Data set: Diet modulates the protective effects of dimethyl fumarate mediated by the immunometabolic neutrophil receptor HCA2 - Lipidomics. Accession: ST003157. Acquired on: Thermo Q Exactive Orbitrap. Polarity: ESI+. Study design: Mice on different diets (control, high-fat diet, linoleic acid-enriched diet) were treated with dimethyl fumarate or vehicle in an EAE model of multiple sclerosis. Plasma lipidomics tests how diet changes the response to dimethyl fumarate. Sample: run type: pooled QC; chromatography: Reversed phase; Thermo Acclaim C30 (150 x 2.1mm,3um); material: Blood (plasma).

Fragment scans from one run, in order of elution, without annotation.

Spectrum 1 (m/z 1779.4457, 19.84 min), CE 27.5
925.7297 100
926.7319 69
875.7143 52
621.4860 27
899.7152 27
876.7283 22
951.7452 21
901.7357 20
900.7192 19
645.4902 16
595.4727 16
902.7418 13
952.7503 12
646.4955 11
599.5045 11
573.4929 10
643.4725 10
849.7033 9
647.5030 9
671.5151 7
622.4906 7
600.5143 7

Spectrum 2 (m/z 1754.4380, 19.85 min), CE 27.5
901.7281 100
875.7126 75
621.4880 42
926.7284 21
599.5031 17
595.4719 16
899.7059 15
900.7206 14
876.7195 10
925.7330 10
849.6978 10
850.6982 9
573.4910 9
927.7470 6
645.4921 4
1283.7206 4
646.4987 4
670.1403 4
439.1655 3

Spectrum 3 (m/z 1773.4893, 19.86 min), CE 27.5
599.5055 100
573.4920 49
1185.4277 36
1001.1879 34
978.1419 30
575.5134 28
870.0554 26
485.0872 25
347.6663 24
457.4371 22
240.8709 21
201.1647 21
226.4012 20
193.9847 19
136.9683 17
123.1169 16
154.0782 16
144.3692 15
162.2263 15

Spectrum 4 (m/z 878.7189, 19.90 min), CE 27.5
878.7235 100
91.9485 43
95.0857 38
123.1173 24
91.9546 24
81.0703 21
726.1788 21
109.1014 20
487.5865 20
598.4880 20
597.4769 19
348.2579 18
779.8466 17
549.4904 17
135.1178 16
79.0539 15

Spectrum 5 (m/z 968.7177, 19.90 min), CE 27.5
91.9525 100
900.7157 81
679.1493 47
261.0360 46
81.0703 43
110.8448 37
93.9128 36

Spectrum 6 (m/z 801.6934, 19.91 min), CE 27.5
91.9526 100
184.0737 53
564.0862 40
198.2377 25
185.0179 25

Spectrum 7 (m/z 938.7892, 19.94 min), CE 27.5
91.9503 100
820.3151 27
263.9514 24
515.0499 23

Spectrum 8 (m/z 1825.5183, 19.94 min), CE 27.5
599.5066 100
601.5247 35
649.5219 20
337.2746 14
263.2384 14
795.7462 13
133.1017 13
304.3970 11
414.5159 11
236.7076 9
264.6237 9
250.4493 9
131.0858 9
182.8788 9
194.6110 9
162.6321 9
135.1178 9
163.1485 8
134.8986 8
153.8620 7
148.9812 7
177.0115 7

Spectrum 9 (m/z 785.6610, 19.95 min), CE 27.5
785.6605 100
91.9507 54
184.0741 39
563.5057 17
351.9406 13
463.8805 12
57.0704 12
552.4985 12
117.8812 11
66.9987 10

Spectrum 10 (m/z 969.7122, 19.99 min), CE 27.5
901.7297 100
621.4873 22
91.9530 14
599.5042 11
901.5671 7
956.5455 4
184.0743 4
145.8541 4
100.1276 4
134.1534 3

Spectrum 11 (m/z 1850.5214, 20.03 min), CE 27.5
575.5082 100
339.2910 58
601.5218 54
576.5118 45
647.5031 35
599.5072 30
623.5027 28
203.1805 24
1002.5564 24
313.2730 22
145.1010 22
859.4943 20
642.4456 20
418.6647 19
135.1170 18
412.4277 18
131.0856 18
260.3049 17
133.1015 17
263.2374 16
157.1015 16
171.1171 16

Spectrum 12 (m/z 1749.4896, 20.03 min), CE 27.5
599.5062 100
600.5104 40
575.5058 35
597.4910 31
573.4902 30
601.5198 22
598.5008 20
135.1170 19
337.2748 15
263.2387 12
261.2226 11
576.5068 11
525.8912 11
121.1007 10
533.7285 9
336.8518 8
284.0473 7
149.1322 6
161.1325 6
131.0852 5
138.9727 5
123.1168 5

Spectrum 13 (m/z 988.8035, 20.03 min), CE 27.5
91.9526 100
134.8837 22
465.5912 21
131.5395 20
103.6321 20
95.1314 19

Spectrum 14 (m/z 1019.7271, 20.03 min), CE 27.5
951.7452 100
91.9509 29
647.5005 22
669.4859 8
811.3242 8
601.5236 8
114.1198 8
842.3739 7
250.8288 6
160.1516 6
95.0857 6

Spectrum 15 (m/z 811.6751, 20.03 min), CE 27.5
811.6808 100
91.9506 63
184.0745 58
417.4745 15
572.3759 14
453.1410 13

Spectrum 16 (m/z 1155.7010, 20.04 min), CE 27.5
90.9770 100
158.9645 88
91.9510 86
951.7335 26
226.9515 19
562.6149 17
742.8209 16
264.8680 13
270.7330 13
122.1266 12

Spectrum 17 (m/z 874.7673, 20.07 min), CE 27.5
91.9495 100
95.0858 87
81.0702 84
67.0546 62
578.5159 56
69.0702 55
600.5026 54
97.1014 49
184.0752 49
231.8892 45
577.5145 44
109.1020 44
579.5186 42
575.4893 38
314.2782 38
99.0808 37
571.4507 37
93.0699 36

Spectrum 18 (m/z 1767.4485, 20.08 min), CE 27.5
925.7391 100
926.7278 53
952.7502 46
1329.7733 45
1098.9240 40
1238.5244 39
951.7507 38
233.9315 27
261.2623 24
237.5552 24
255.3856 23
153.7013 18

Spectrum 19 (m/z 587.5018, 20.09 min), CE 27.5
95.0859 100
91.9538 93
81.0701 86
67.0547 48
109.1016 45
587.5049 44
69.0705 38
83.0857 33
123.1171 27
97.1016 26
121.1010 25

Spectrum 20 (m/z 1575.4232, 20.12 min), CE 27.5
239.0959 100
1049.8883 77
355.0732 73
494.3266 63
755.9142 63
453.9304 60
228.5478 53
458.9252 51
274.9609 46
145.0175 37
128.9397 32

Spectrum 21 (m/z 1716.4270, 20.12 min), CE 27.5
875.7159 100
863.7083 48
1487.0940 43
1571.2726 37
834.8333 35
707.9409 31
173.9999 26
232.0915 24
189.7392 23
157.5182 18
175.7913 17

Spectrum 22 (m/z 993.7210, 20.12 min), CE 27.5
925.7176 100
91.9520 95
307.8255 33
715.3000 32
261.2983 31
80.0034 29

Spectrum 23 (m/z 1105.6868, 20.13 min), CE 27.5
90.9769 100
158.9647 91
91.9482 61
91.9547 50
1085.3048 23
234.8700 22
452.0790 22
268.1199 18
109.1431 18
92.0201 17

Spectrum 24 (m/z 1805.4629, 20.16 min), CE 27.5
925.7228 100
951.7457 69
926.7433 55
952.7496 50
901.7274 35
902.7328 34
875.7169 25
927.7448 23
1264.7808 23
1329.3934 21
1246.2494 21
1271.1788 20
1236.6237 20
387.6969 17
305.2333 15
269.7642 14
161.1330 13
139.8924 11

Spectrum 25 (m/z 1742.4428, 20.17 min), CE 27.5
901.7419 100
927.7459 62
630.8438 62
1557.1434 58
814.2535 58
1053.4353 57
1128.2662 56
434.7591 50
290.7690 48
372.4670 46
477.4171 45
382.7060 42
352.2978 42
276.9690 41
191.4261 38
175.7581 32
155.7791 30
128.9326 26
120.5279 26

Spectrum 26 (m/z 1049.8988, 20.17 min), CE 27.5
184.0741 100
86.0966 8
91.9534 6
81.0706 4
922.8375 3
81.9584 3
381.1950 3
709.2921 3

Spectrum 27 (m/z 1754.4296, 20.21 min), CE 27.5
977.7617 100
901.7339 39
875.7121 31
673.5267 21
951.7429 18
339.2899 16
647.5091 15
575.5038 13
856.0032 13
520.7166 12
307.5701 10
133.1008 8
218.0419 8
142.2797 7

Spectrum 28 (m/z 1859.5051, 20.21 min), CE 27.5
927.7442 100
953.7644 93
979.7717 79
902.7205 54
928.7501 51
1660.9115 47
861.4341 38
978.7755 36
671.4910 35
771.8127 30
342.3427 29
246.4711 26
141.8031 16
132.6654 16

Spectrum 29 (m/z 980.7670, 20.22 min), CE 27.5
980.7742 100
91.9498 66
184.0747 29
91.9560 26
750.1375 25
427.4409 19
632.4136 19
793.3500 19
94.8815 17
344.8651 16
120.8441 16
196.1380 16
107.9597 15

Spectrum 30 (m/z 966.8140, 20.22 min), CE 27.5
91.9511 100
88.0760 49
238.0653 30
948.9843 27
577.5114 27
689.1831 26
356.1241 25
235.0340 25
235.1010 25
152.9731 24

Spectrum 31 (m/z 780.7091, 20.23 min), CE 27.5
91.9495 100
523.4715 39
201.7917 31
768.2906 29
658.9302 28
95.0861 27
181.8073 24
63.9591 22

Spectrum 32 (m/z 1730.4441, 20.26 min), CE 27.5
927.7446 100
901.7292 72
928.7482 71
902.7324 51
851.7154 28
825.6967 19
623.5026 19
645.4893 19
953.7614 19
597.4882 16
852.7210 14
647.5056 14
954.7661 13
826.7006 10
646.4924 8
575.5070 8
624.5110 7
601.5214 6
625.5257 6
621.4885 5
602.5243 5
339.2928 5

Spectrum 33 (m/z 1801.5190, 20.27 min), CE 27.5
575.5054 100
601.5220 87
203.1799 43
339.2912 42
623.5022 35
133.1012 34
576.5129 26
599.5093 26
161.1330 25
313.2743 22
602.5273 21
625.5236 20
287.2374 19
936.1666 18
263.2401 18
337.2768 18
131.0858 17
688.8417 16
171.1167 16
135.1166 15
487.9079 15
362.2458 15

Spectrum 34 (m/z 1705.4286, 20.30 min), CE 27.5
927.7441 100
901.7299 87
928.7509 69
902.7332 65
645.4846 28
575.5063 23
953.7629 21
825.6999 20
623.5068 18
576.5073 15
826.7065 14
954.7629 14
602.5239 12
647.5062 12
799.6865 11
646.4904 11
851.7125 9
800.6904 9
622.4942 9
624.5026 8
597.4924 8
577.5148 7

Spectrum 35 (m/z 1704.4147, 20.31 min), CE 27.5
927.7451 100
901.7288 88
575.5048 48
576.5103 40
602.5258 31
574.4936 28
601.5245 28
573.4888 23
825.6995 20
549.4846 20
577.5132 20
953.7617 20
645.4842 19
603.5331 18
623.5084 13
550.4910 11
799.6864 11
647.5056 10
551.4926 9
547.4778 9
597.4898 9
875.7186 8

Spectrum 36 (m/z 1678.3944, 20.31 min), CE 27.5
901.7296 100
927.7443 91
575.5026 48
576.5073 36
549.4880 33
574.4928 26
602.5213 23
601.5244 23
550.4911 21
645.4921 20
573.4962 20
547.4752 18
548.4796 16
577.5161 16
551.5023 15
597.4901 14
623.5078 11
799.6896 10
603.5355 9
647.5056 8
121.1016 7
523.4733 7

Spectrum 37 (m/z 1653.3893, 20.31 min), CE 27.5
901.7300 100
902.7330 90
575.5049 27
576.5154 19
597.4969 15
521.4567 14
549.4863 14
645.4982 13
602.5236 13
877.7371 13
550.4938 12
1554.6444 11
646.4999 10
551.4979 10
604.5465 9
552.1298 9
480.8459 9
548.4817 9
360.6314 9
574.4958 9
374.1621 9
601.5344 9

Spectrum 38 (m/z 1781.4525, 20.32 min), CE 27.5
901.7284 100
902.7363 55
602.5234 50
977.7617 42
978.7697 30
576.5066 24
1706.1555 23
601.5226 20
1444.6556 19
575.5032 17
424.2114 17
336.3922 16
279.4941 16
159.8416 13
203.1999 13

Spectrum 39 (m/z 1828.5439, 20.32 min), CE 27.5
601.5261 100
1349.2728 99
575.5112 94
1113.2419 82
1257.5450 82
339.2906 74
563.4619 73
398.4763 67
260.6985 60
219.3943 58
323.2376 57
133.1009 50
192.2576 48
132.3590 37

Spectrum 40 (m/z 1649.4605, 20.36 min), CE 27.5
601.5219 100
575.5044 100
599.5059 81
602.5228 48
576.5088 47
600.5103 45
549.4895 41
573.4883 33
521.4589 32
263.2376 24
547.4757 21
495.4435 21
523.4769 21
550.4927 16
123.1168 16
574.4940 15
524.4810 13
135.1169 12
265.2536 12
121.1012 11
577.5258 10
522.4606 10

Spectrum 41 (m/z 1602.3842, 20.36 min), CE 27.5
851.7178 100
852.7145 96
825.7004 41
773.6755 30
826.7062 26
800.6926 24
799.6811 24
375.7585 19
349.4064 14
316.5635 14
155.0606 13
161.3194 12
259.6353 12
131.1037 9

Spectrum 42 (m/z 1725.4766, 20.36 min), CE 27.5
299.0620 100
239.0951 92
225.0435 68
167.0555 53
575.5063 50
359.0309 50
300.0635 34
355.0707 32
240.0957 31
360.0297 27
357.0724 26
1026.8773 26
549.4969 23
949.4785 22
1361.1232 22
356.0739 22
455.6801 21
361.0314 20
226.0425 20
718.4700 19
461.9150 19
430.8595 17

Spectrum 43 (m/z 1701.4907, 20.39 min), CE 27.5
575.5059 100
599.5059 45
601.5212 36
576.5090 33
573.4899 25
549.4896 25
600.5089 17
602.5253 16
263.2383 15
547.4733 13
550.4932 10
121.1017 9
123.1175 9
574.4962 8
135.1170 7
239.2375 7
137.1324 6
245.2280 6
175.1487 5
548.4787 5
523.4745 5
265.2539 5

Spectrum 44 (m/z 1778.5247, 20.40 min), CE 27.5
575.5056 100
601.5206 43
599.5060 40
576.5076 32
263.2383 14
123.1166 12
625.5255 12
339.2909 11
649.5184 11
135.1167 10
602.5217 9
203.1804 8
161.1327 8
575.5911 7
337.2744 7
131.0857 7
163.1486 6
149.1321 6
133.1010 6
147.1169 6
573.5018 6
600.5088 5

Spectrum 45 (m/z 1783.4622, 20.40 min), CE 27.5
927.7443 100
601.5190 57
928.7462 55
602.5246 49
877.7310 41
603.5275 33
600.5094 30
903.7473 28
599.5063 23
878.7309 18
597.4896 15
901.7191 14
575.5046 13
671.5012 13
623.5063 12
621.4900 11
953.7682 11
604.5350 10
904.7543 9
263.2379 8
902.7367 8
954.7642 8

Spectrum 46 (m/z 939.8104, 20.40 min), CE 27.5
91.9497 100
91.9558 18
893.1708 12
153.1796 12

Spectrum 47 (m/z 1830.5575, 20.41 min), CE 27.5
601.5208 100
599.5042 34
602.5208 31
339.2903 22
265.2541 17
575.5071 17
337.2750 14
135.1165 12
603.5381 11
649.5286 10
263.2372 10
625.5225 10
651.5345 9
161.1328 9
627.5363 9
675.5351 8
1579.8767 8
203.1793 8
653.5516 8
131.0858 8
175.1481 7
133.1011 6

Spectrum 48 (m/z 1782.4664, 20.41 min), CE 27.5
601.5193 100
602.5245 89
927.7443 68
600.5095 51
599.5052 44
603.5289 40
877.7308 29
263.2377 13
575.5053 11
597.4819 11
671.5041 11
135.1173 10
953.7647 9
265.2541 8
604.5341 7
123.1171 7
901.7315 7
149.1329 6
903.7427 6
339.2933 6
245.2281 6
161.1330 5

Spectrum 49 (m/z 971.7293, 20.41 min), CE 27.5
903.7458 100
623.5037 22
91.9509 14
601.5179 9
621.4858 9
599.5075 5
903.5726 3
493.6812 3
631.8478 3
81.0703 3

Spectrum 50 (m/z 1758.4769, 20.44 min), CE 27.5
903.7443 100
877.7289 86
904.7476 57
878.7319 45
621.4872 21
623.5041 20
597.4880 14
599.5052 10
601.5207 10
575.5060 9
624.5057 7
622.4894 7
602.5234 4
598.4901 4
600.5070 4

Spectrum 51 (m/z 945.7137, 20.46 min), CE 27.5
877.7289 100
597.4843 16
91.9495 12
621.4865 11
575.5015 9
599.5073 8
871.6349 4
95.0861 4
91.0543 4
81.0702 4
246.9407 3
406.4293 3

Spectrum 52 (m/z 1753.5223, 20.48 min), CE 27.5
599.5055 100
601.5214 94
575.5059 85
602.5256 30
600.5089 28
576.5089 28
263.2382 19
577.5201 12
123.1173 12
121.1017 11
135.1174 11
337.2742 9
339.2900 9
265.2538 9
149.1332 8
245.2264 8
573.4902 8
603.5391 7
137.1331 7
163.1488 7
133.1018 7
625.5189 6

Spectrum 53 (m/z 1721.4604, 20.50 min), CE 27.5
903.7352 100
877.7283 83
904.7552 69
878.7344 67
865.7335 44
839.7168 39
866.7320 34
1209.7820 28
299.0648 22
390.9421 21
468.1845 21
374.3097 17
295.7818 17
156.1629 15
205.7373 15
179.5289 15

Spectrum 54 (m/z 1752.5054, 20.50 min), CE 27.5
575.5074 100
977.8705 51
599.5092 48
1579.7731 48
601.5196 46
1656.9397 45
793.0305 45
734.8765 43
678.5657 41
624.5123 40
551.5046 39
195.8028 36
145.5346 27
218.4670 27
151.5671 25
212.6381 25
151.1469 23
147.7419 23
154.8684 23
136.4856 21

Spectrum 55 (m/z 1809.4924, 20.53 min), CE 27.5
927.7444 100
953.7631 66
928.7455 58
903.7437 43
954.7644 43
877.7246 28
671.5016 24
904.7488 24
599.5075 17
625.5192 12
623.4988 11
878.7274 11
603.5353 9
351.2309 9
649.5247 9
577.5183 9
621.4865 9
645.4882 9
672.5080 8
647.5064 7
601.5226 6
602.5247 6

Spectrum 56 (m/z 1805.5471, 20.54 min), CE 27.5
601.5205 100
575.5090 62
603.5356 52
599.5091 52
577.5238 46
627.5359 38
339.2912 37
578.5258 31
265.2537 22
625.5161 21
576.5122 21
651.5398 20
1134.1038 19
133.1010 19
871.6709 18
1660.2571 17
135.1165 16
603.6274 16
1070.9446 16
381.6629 15
653.5565 14
496.8849 14

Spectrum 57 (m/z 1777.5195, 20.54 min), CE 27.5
577.5229 100
575.5026 57
599.5031 43
649.5235 42
613.7108 33
531.6171 30
349.4158 29
398.6936 29
207.5921 25
202.3534 23
209.4247 23
156.4281 21
127.9004 18
136.7692 18

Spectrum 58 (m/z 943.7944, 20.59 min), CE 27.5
943.7968 100
91.9537 19
264.2697 19
91.9488 14
449.3633 11
240.1281 10
87.1124 9
111.9849 9

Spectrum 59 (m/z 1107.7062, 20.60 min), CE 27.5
90.9769 100
158.9646 78
91.9495 42
226.9520 24
775.4312 11
904.8077 11
216.2251 11
355.8623 11
592.6127 10
77.0422 10

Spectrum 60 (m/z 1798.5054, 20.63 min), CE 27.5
929.7555 100
891.7418 63
930.7698 43
903.7525 42
892.7484 28
904.7478 27
625.5289 22
1565.7380 18
1350.4641 17
839.5958 15
229.5189 12
225.0447 12
222.9084 12
269.6549 11
136.4285 8

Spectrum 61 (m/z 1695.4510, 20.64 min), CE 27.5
880.7465 100
1284.3075 92
459.3020 77
490.5558 70
259.1162 68
349.9003 66
124.0222 44

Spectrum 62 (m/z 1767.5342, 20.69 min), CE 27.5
955.7780 100
956.7778 73
1381.7307 9
1012.0023 9
893.3885 8
889.4070 7
257.1282 7
235.4580 7
322.3484 7
190.8385 6
234.5245 5
224.6803 5

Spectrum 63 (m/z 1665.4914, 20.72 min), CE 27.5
853.7285 100
854.7325 76
834.7568 71
835.7605 44
592.5305 16
571.4733 12
570.5499 11
549.4887 9
597.4859 9
599.5009 8
593.5349 6
572.4741 6
575.5061 5
577.5234 5
550.4948 4
545.4574 4
625.5227 4
571.5538 4
598.4914 3
